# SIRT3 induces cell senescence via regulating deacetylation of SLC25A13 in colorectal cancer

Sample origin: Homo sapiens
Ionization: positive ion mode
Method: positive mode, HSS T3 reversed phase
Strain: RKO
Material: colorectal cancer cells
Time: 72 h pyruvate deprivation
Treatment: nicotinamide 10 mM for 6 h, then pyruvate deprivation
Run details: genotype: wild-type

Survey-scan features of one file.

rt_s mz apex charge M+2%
802 614.4802 1.2e6 1 -
802 352.2461 1.1e6 - -
802 398.2513 4.2e5 - -
802 354.2619 3.0e5 - -
803 570.4543 2.1e6 1 -
803 147.0971 6.6e5 - -
803 660.3998 6.3e5 - -
803 124.0913 4.4e5 - -
803 279.2303 3.1e5 - -
804 482.4026 4.0e6 1 5
804 526.4286 3.4e6 1 6
804 228.2310 2.0e6 - -
804 297.2883 2.0e6 1 -
805 125.0898 3.9e6 - -
805 438.3764 3.6e6 1 -
805 356.3502 3.5e6 1 -
805 394.3505 2.9e6 1 -
805 357.2979 2.0e6 - -
805 350.3244 1.3e6 - -
805 378.3322 1.2e6 - -
805 174.1269 6.0e5 - -
805 178.1218 5.3e5 - -
805 810.6766 3.1e5 - -
806 330.2442 3.1e6 - -
806 376.3164 2.8e6 1 -
806 123.0913 2.6e6 - -
806 194.1166 2.3e6 1 -
806 416.1526 1.3e6 1 -
806 358.2752 1.0e6 - -
806 652.2195 5.4e5 - -
806 112.0503 3.5e5 - -
806 114.0911 3.4e5 - -
807 96.8412 9.0e5 - -
807 82.0528 4.5e5 - -
808 137.9978 5.1e6 - -
808 369.3495 4.8e6 1 -
808 354.9300 3.3e6 - -
808 701.5552 2.9e6 - -
808 703.5702 2.7e6 - -
808 168.9796 2.2e6 - -
